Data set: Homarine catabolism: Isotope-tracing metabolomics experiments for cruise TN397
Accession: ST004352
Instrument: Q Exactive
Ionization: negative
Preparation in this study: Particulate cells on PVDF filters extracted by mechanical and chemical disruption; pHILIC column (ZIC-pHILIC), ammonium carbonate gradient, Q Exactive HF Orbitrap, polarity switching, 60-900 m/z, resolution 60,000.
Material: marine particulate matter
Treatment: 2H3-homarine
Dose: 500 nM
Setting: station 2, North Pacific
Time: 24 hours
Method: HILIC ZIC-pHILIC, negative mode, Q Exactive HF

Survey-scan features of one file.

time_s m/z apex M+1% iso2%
5 94.9795 1.1e7 - -
5 116.9275 1.4e6 - -
5 85.9986 9.3e5 - -
5 96.0078 8.6e5 - -
6 109.0396 5.5e6 6 -
6 68.0130 5.3e6 - -
6 80.9640 5.1e6 - -
6 91.0290 2.6e6 - -
6 136.0506 1.9e6 - -
6 82.0287 1.8e6 - -
6 66.0085 1.5e6 - -
6 99.0188 1.4e6 - -
6 148.0507 1.4e6 - -
6 75.0075 1.2e6 - -
6 93.0083 1.2e6 - -
6 111.0189 1.2e6 - -
6 97.0396 1.1e6 - -
6 88.0392 1.1e6 - -
6 81.0446 9.9e5 - -
6 121.0397 9.9e5 - -
6 90.0086 7.8e5 - -
6 114.0186 6.8e5 - -
6 152.0457 6.7e5 - -
6 85.0032 6.6e5 - -
6 94.0287 6.3e5 - -
6 100.0029 6.3e5 - -
6 123.0189 6.0e5 - -
7 76.9868 6.2e7 - -
7 73.0157 1.8e7 - -
7 65.0133 3.4e6 - -
7 65.9973 2.2e6 - -
7 69.0082 1.2e6 - -
9 82.0399 1.3e6 - -
9 96.9686 9.7e5 - -
9 61.9871 1.1e7 - -
9 209.9486 6.7e5 - -
15 82.0399 1.5e6 - -
21 61.0166 1.3e6 - -
24 61.9871 5.9e6 - -
25 80.9640 1.7e6 - -
30 120.0556 1.0e6 7 -
30 107.0433 8.7e5 - -
30 105.0447 8.3e5 - -
30 133.0509 7.2e5 - -
30 130.0400 6.9e5 12 6
47 80.9640 1.3e6 - -
49 61.0167 1.0e6 - -
52 61.9871 4.7e6 - -
54 82.0399 1.3e6 4 -
54 107.0433 7.3e5 - -
61 82.0398 1.1e6 - -
62 80.9640 1.0e6 - -
65 135.9441 9.4e5 - -
66 61.9871 4.3e6 - -
66 109.0396 2.5e6 6 -
67 61.0172 6.6e5 - -
70 80.9640 1.0e6 - -
74 298.9431 8.7e5 - -
77 227.2014 6.8e5 16 -
77 247.1703 6.7e5 15 -
78 109.0396 1.8e6 - -
78 80.9640 9.3e5 - -
79 199.1699 1.2e6 13 -
82 223.0197 1.2e6 5 -
83 171.1383 1.2e6 13 -
83 209.0945 1.7e6 10 -
84 157.1226 5.3e6 9 -
85 61.9871 4.4e6 - -
85 61.0173 9.0e5 - -
88 143.1068 1.5e6 9 -
88 80.9640 1.2e6 - -
89 61.0166 1.3e6 - -
94 212.0746 5.0e7 10 4
94 61.9871 4.7e6 - -
94 129.0910 6.5e5 - -
95 61.0174 7.7e5 - -
95 61.0006 6.1e5 - -
97 105.0447 1.1e6 - -
97 207.0117 1.7e6 13 5
98 135.9441 9.8e5 - -
101 106.0399 2.2e7 5 1
101 109.0396 3.3e6 5 -
101 91.0290 2.9e6 - -
101 82.0399 2.6e6 - -
101 81.0446 2.1e6 4 -
101 68.0129 1.8e6 - -
101 66.0085 1.8e6 - -
101 132.0557 1.7e6 - -
101 145.0511 1.3e6 10 -
101 120.0556 1.3e6 - -
101 121.0509 1.3e6 - -
101 111.0553 1.1e6 - -
101 124.0506 1.1e6 - -
101 136.0506 1.1e6 - -
101 97.0396 9.0e5 - -
101 147.0667 6.3e5 - -
101 65.9973 6.1e5 - -
101 67.0289 6.0e5 - -
105 149.0599 1.1e6 11 -
106 115.0754 1.5e6 8 -
109 159.0839 1.8e6 9 -
109 80.9640 1.0e6 - -
109 171.0114 6.1e5 - -
110 61.9871 4.1e6 - -
114 61.9871 4.3e6 - -
115 135.0442 1.8e6 - -
120 91.0290 2.3e6 - -
121 61.9871 4.6e6 - -
121 135.9441 1.1e6 - -
121 80.9640 1.0e6 - -
122 61.0165 8.9e5 - -
123 82.0399 1.7e6 - -
124 120.0556 1.1e6 - -
126 101.0597 1.4e6 4 -
128 61.9871 4.3e6 - -
128 109.0095 1.1e6 - -
129 120.0556 9.2e5 - -
130 76.9868 6.2e5 - -
130 136.0506 6.0e5 - -
132 150.0010 1.3e6 - -
133 209.0451 1.7e6 8 -
133 135.9441 9.3e5 - -
134 91.0209 1.4e7 - -
134 121.0284 6.9e6 7 -
134 93.0002 1.1e6 - -
134 74.9896 9.9e5 - -
134 92.0205 8.0e5 - -
134 265.1294 7.2e5 - -
136 182.0122 8.9e5 - -
137 178.0265 1.4e6 25 -
137 357.0619 6.9e5 19 -
137 129.0547 6.4e5 - -
138 87.0440 2.5e6 4 -
138 85.0283 2.1e6 - -
148 61.9871 3.8e6 - -
154 80.9640 9.9e5 - -
155 61.9871 4.1e6 - -
157 120.0556 7.5e5 - -
159 61.9871 4.3e6 - -
159 61.0006 6.2e5 - -
162 80.9640 9.6e5 - -
162 120.0556 9.5e5 - -
163 91.0290 2.5e6 - -
163 107.0433 9.7e5 - -
164 82.0399 2.0e6 - -
165 61.9871 4.1e6 - -
167 80.9640 1.0e6 - -
169 135.9441 1.1e6 - -
175 107.0432 8.3e5 - -
177 61.0166 1.2e6 - -
184 81.0446 8.6e5 6 -
187 61.9871 4.1e6 - -
188 135.9441 1.1e6 - -
188 80.9640 8.6e5 - -
191 61.0165 1.3e6 - -
192 81.0446 8.6e5 - -
194 80.9640 9.7e5 - -
194 105.0447 8.4e5 - -
195 135.9441 1.2e6 - -
195 120.0556 1.1e6 - -
195 118.0400 6.1e5 - -
199 61.0166 7.9e5 - -
200 135.9441 1.1e6 - -
203 80.9640 8.3e5 - -
205 82.0399 2.7e6 3 -
205 107.0433 1.1e6 5 13
205 120.0556 9.9e5 - -
205 82.0286 9.0e5 - -
205 111.0553 7.8e5 - -
205 66.0085 7.8e5 - -
206 61.0166 1.1e6 - -
209 135.9441 1.1e6 - -
210 61.9871 4.1e6 - -
213 61.0165 1.2e6 - -
215 80.9640 1.0e6 - -
215 61.0174 6.5e5 - -
222 82.0399 1.5e6 6 -
223 283.2644 6.1e5 24 -
223 61.9871 4.5e6 - -
225 61.0166 8.4e5 - -
229 82.0399 1.6e6 - -
229 107.0433 8.1e5 - -
230 61.0006 6.0e5 - -
231 207.0658 6.0e5 15 -
237 61.0173 7.7e5 - -
240 126.9040 1.9e6 - -
242 255.2330 8.1e5 22 -
242 249.9766 7.0e5 - -
246 61.9871 8.2e7 0 1
246 82.0399 1.6e6 - -
249 107.0433 9.6e5 9 -
250 137.9396 6.1e5 - -
253 248.9732 3.2e7 - -
256 71.0126 4.1e6 4 -
258 61.0165 1.0e6 - -
261 91.0290 2.5e6 7 -
261 82.0399 2.2e6 3 -
261 82.0286 8.0e5 - -
263 135.9441 1.5e6 - -
268 91.0290 2.7e6 - -
